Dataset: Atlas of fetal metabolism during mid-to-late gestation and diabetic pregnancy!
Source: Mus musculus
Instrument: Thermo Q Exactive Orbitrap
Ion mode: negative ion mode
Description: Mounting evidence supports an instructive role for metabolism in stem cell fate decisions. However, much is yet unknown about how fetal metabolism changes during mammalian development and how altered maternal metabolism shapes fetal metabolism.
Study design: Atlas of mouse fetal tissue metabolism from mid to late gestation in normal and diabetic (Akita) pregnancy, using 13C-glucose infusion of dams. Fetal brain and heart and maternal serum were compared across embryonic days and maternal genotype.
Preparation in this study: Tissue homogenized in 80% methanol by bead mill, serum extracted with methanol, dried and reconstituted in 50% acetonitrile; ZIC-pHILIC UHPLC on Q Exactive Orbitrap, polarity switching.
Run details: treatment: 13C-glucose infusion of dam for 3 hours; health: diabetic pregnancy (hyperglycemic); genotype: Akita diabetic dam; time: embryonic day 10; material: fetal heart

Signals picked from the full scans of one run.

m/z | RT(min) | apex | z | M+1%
260.997 | 6.80 | 1.9e6 | 1 | 9
129.018 | 6.80 | 1.6e6 | 1 | 5
80.915 | 6.80 | 1.4e6 | - | -
78.918 | 6.80 | 1.3e6 | - | -
254.882 | 6.80 | 9.2e5 | - | -
252.884 | 6.80 | 8.9e5 | - | -
165.039 | 6.80 | 4.5e5 | 1 | 7
96.968 | 6.85 | 9.9e6 | 1 | 1
217.048 | 6.85 | 3.1e6 | 1 | 8
246.057 | 6.85 | 8.8e5 | 1 | 8
201.076 | 6.85 | 3.8e5 | 1 | 6
92.927 | 6.85 | 3.5e5 | - | -
208.934 | 6.90 | 9.8e5 | - | -
118.050 | 7.01 | 1.7e6 | 1 | 4
210.931 | 7.01 | 4.0e5 | - | -
115.002 | 7.06 | 3.7e6 | 1 | 4
258.982 | 7.06 | 1.8e6 | 1 | 14
292.072 | 7.11 | 4.2e5 | - | -
275.054 | 7.11 | 3.9e5 | 1 | 13
166.053 | 7.17 | 1.6e6 | - | -
195.050 | 7.17 | 3.6e5 | 1 | 7
215.032 | 7.22 | 1.3e7 | 1 | 14
221.052 | 7.22 | 1.6e6 | - | -
381.071 | 7.22 | 1.4e6 | 1 | 11
318.095 | 7.22 | 1.3e6 | 1 | 10
190.031 | 7.22 | 1.2e6 | 1 | 3
155.009 | 7.22 | 7.4e5 | 1 | 5
171.005 | 7.22 | 7.0e5 | 1 | 4
218.042 | 7.22 | 6.1e5 | - | -
223.049 | 7.22 | 5.6e5 | - | -
130.061 | 7.33 | 1.3e6 | 1 | 4
159.065 | 7.33 | 5.5e5 | 1 | 10
124.000 | 7.33 | 4.2e5 | - | -
113.023 | 7.33 | 3.4e5 | 1 | 15
88.039 | 7.38 | 3.3e6 | 1 | 4
124.020 | 7.38 | 8.2e5 | - | -
123.969 | 7.38 | 5.4e5 | - | -
367.104 | 7.38 | 4.5e5 | 1 | 30
304.070 | 7.43 | 3.2e6 | 1 | 16
124.001 | 7.43 | 7.4e5 | - | -
123.970 | 7.43 | 5.8e5 | - | -
124.042 | 7.43 | 4.3e5 | - | -
310.090 | 7.43 | 4.2e5 | - | -
124.006 | 7.48 | 9.7e7 | 1 | 0
249.021 | 7.48 | 8.1e6 | 1 | 4
125.009 | 7.48 | 2.0e6 | - | -
125.005 | 7.48 | 6.9e5 | - | -
79.956 | 7.48 | 6.1e5 | - | -
499.050 | 7.54 | 1.3e6 | 1 | 11
123.991 | 7.54 | 9.4e5 | - | -
624.065 | 7.54 | 6.4e5 | 1 | 13
124.010 | 7.54 | 4.6e5 | 1 | 11
749.079 | 7.54 | 4.5e5 | 1 | 20
145.061 | 7.59 | 1.1e7 | 1 | 6
346.055 | 7.59 | 2.2e6 | 1 | 13
108.011 | 7.59 | 9.6e5 | - | -
124.043 | 7.59 | 4.9e5 | - | -
471.069 | 7.59 | 3.9e5 | 1 | 19
662.101 | 7.65 | 1.7e6 | 1 | 27
270.076 | 7.65 | 4.8e5 | 1 | 10
165.018 | 7.70 | 1.4e7 | 1 | 8
121.028 | 7.70 | 3.2e6 | - | -
131.045 | 7.76 | 2.5e6 | 1 | 5
271.004 | 7.76 | 1.1e6 | 1 | 5
466.122 | 7.76 | 1.1e6 | 1 | 17
297.972 | 7.81 | 7.8e5 | - | -
341.108 | 7.81 | 7.6e5 | 1 | 13
218.066 | 7.81 | 6.4e5 | 1 | 14
154.061 | 7.86 | 1.3e6 | 1 | 6
263.009 | 7.91 | 1.7e6 | 1 | 5
131.000 | 7.91 | 5.8e5 | - | -
286.060 | 7.97 | 2.0e6 | 1 | 16
188.055 | 7.97 | 1.4e6 | 1 | 7
231.062 | 7.97 | 9.1e5 | 1 | 10
145.049 | 7.97 | 5.2e5 | - | -
96.968 | 8.02 | 3.5e6 | - | -
104.034 | 8.02 | 2.2e6 | 1 | 5
214.048 | 8.02 | 1.1e6 | 1 | 5
261.072 | 8.02 | 1.0e6 | 1 | 11
146.027 | 8.02 | 3.5e5 | - | -
128.034 | 8.07 | 1.8e6 | 1 | 10
102.055 | 8.07 | 9.8e5 | 1 | 12
168.027 | 8.07 | 4.3e5 | 1 | 10
146.045 | 8.12 | 4.7e7 | 1 | 12
110.984 | 8.12 | 1.3e6 | - | -
156.029 | 8.12 | 8.6e5 | 1 | 6
329.111 | 8.12 | 7.4e5 | 1 | 17
315.080 | 8.12 | 4.6e5 | 1 | 22
78.958 | 8.12 | 4.5e5 | - | -
244.059 | 8.18 | 5.5e6 | 1 | 6
182.058 | 8.18 | 1.2e6 | 1 | 6
132.029 | 8.23 | 1.7e7 | 1 | 11
147.029 | 8.23 | 1.3e6 | - | -
174.087 | 8.23 | 4.3e5 | 1 | 8
174.040 | 8.29 | 1.5e7 | 1 | 8
160.060 | 8.29 | 3.1e6 | 1 | 6
159.029 | 8.34 | 4.0e5 | 1 | 8
115.002 | 8.34 | 3.7e5 | 1 | 8
161.044 | 8.39 | 1.1e6 | 1 | 6
131.034 | 8.39 | 7.3e5 | 1 | 5
181.013 | 8.39 | 3.8e5 | 1 | 8
171.005 | 8.50 | 1.0e6 | 1 | 7
80.973 | 8.55 | 6.3e5 | - | -
191.019 | 8.61 | 3.9e6 | 1 | 6
129.018 | 8.61 | 1.7e6 | 1 | 5
209.029 | 8.61 | 1.6e6 | 1 | 5
323.028 | 8.66 | 1.0e6 | 1 | 13
606.073 | 8.72 | 4.6e6 | 1 | 25
210.028 | 8.72 | 1.9e6 | 1 | 4
361.017 | 8.72 | 6.1e5 | 1 | 13
302.533 | 8.72 | 5.5e5 | 2 | 22
379.028 | 8.72 | 3.9e5 | 1 | 16
147.029 | 8.77 | 3.7e6 | 1 | 5
117.018 | 8.77 | 3.3e6 | 1 | 5
168.990 | 8.77 | 1.3e6 | 1 | 7
166.053 | 8.83 | 1.1e6 | - | -
166.013 | 8.94 | 7.6e5 | 1 | 7
140.011 | 9.00 | 5.0e6 | 1 | 2
145.013 | 9.00 | 3.0e6 | 1 | 10
161.008 | 9.00 | 1.5e6 | 1 | 5
101.023 | 9.00 | 6.7e5 | 1 | 12
281.030 | 9.00 | 5.4e5 | 1 | 8
103.002 | 9.11 | 2.1e6 | 1 | 3
333.059 | 9.11 | 6.2e5 | 1 | 11
179.055 | 9.17 | 2.3e6 | 1 | 6
166.053 | 9.17 | 1.3e6 | - | -
175.024 | 9.17 | 8.1e5 | 1 | 6
94.979 | 9.29 | 1.9e6 | - | -
133.013 | 9.35 | 6.5e6 | 1 | 11
445.052 | 9.35 | 6.6e5 | 1 | 13
166.053 | 9.40 | 1.3e6 | - | -
115.002 | 9.40 | 8.7e5 | 1 | 8
165.018 | 9.46 | 8.2e6 | 1 | 8
189.051 | 9.58 | 5.9e5 | 1 | 7
152.985 | 9.63 | 1.7e6 | 1 | 3
565.046 | 9.63 | 1.3e6 | 1 | 28
135.029 | 9.63 | 6.9e5 | 1 | 4
258.977 | 9.63 | 3.5e5 | 1 | 5
181.013 | 9.69 | 7.0e5 | 1 | 6
425.080 | 9.75 | 3.5e5 | 1 | 15
175.035 | 9.81 | 5.4e5 | 1 | 16
259.022 | 9.92 | 1.2e6 | 1 | 14
94.979 | 10.10 | 1.8e6 | - | -
172.957 | 10.16 | 1.2e6 | - | -
88.987 | 10.28 | 1.3e6 | - | -
611.143 | 10.39 | 2.1e6 | 1 | 26
200.964 | 10.39 | 1.2e6 | - | -
200.985 | 10.39 | 8.3e5 | 1 | 7
110.969 | 10.39 | 6.1e5 | - | -
633.126 | 10.39 | 3.8e5 | 1 | 26
305.068 | 10.39 | 3.7e5 | 2 | 22
96.959 | 10.45 | 1.1e6 | - | -
288.949 | 10.45 | 8.6e5 | - | -
210.971 | 10.45 | 5.7e5 | - | -
220.939 | 10.45 | 3.6e5 | - | -
88.987 | 10.50 | 1.1e7 | 1 | 2
208.936 | 10.50 | 4.4e5 | - | -
138.969 | 10.56 | 3.3e6 | 1 | 2
121.028 | 10.56 | 1.1e6 | - | -
96.959 | 10.61 | 1.5e7 | 1 | 0
194.926 | 10.67 | 2.3e7 | 1 | 0
216.909 | 10.67 | 2.2e6 | - | -
314.876 | 10.67 | 7.4e5 | - | -
336.858 | 10.67 | 5.3e5 | - | -
195.926 | 10.67 | 3.5e5 | - | -
96.959 | 10.72 | 1.4e7 | 1 | 0
174.936 | 10.72 | 4.5e5 | - | -
173.008 | 10.78 | 2.1e6 | 1 | 13
118.941 | 10.78 | 7.2e5 | - | -
129.018 | 10.78 | 6.4e5 | 1 | 12
191.019 | 10.84 | 3.5e5 | 1 | 13
166.053 | 10.90 | 1.1e6 | - | -
175.024 | 10.96 | 9.2e5 | 1 | 7
94.979 | 11.07 | 1.6e6 | - | -
172.957 | 11.07 | 9.9e5 | - | -
166.053 | 11.13 | 1.2e6 | - | -
117.018 | 11.30 | 1.1e6 | 1 | 4
100.984 | 11.30 | 4.7e5 | - | -
161.008 | 11.30 | 4.0e5 | 1 | 5
94.979 | 11.48 | 1.5e6 | - | -
579.026 | 11.66 | 3.8e5 | 1 | 25
145.097 | 12.07 | 1.2e6 | 1 | 5
140.982 | 12.18 | 6.1e5 | 1 | 5
116.927 | 12.24 | 3.9e5 | - | -
209.008 | 12.41 | 6.3e5 | 1 | 9
112.003 | 12.47 | 5.0e5 | 1 | 4
198.953 | 12.47 | 3.5e5 | - | -
183.988 | 12.47 | 3.4e5 | - | -
173.103 | 12.58 | 2.4e6 | 1 | 6
166.053 | 13.80 | 1.1e6 | - | -
238.891 | 13.97 | 7.0e5 | - | -
318.858 | 14.14 | 5.4e5 | - | -
166.053 | 14.49 | 1.1e6 | - | -
172.957 | 14.72 | 3.7e5 | - | -
94.992 | 14.78 | 3.4e5 | - | -
94.979 | 14.90 | 1.3e6 | - | -
94.992 | 15.41 | 3.9e5 | - | -
100.984 | 15.81 | 2.2e7 | - | -
824.724 | 15.81 | 9.6e5 | 1 | 12
718.759 | 15.81 | 8.6e5 | 1 | 7
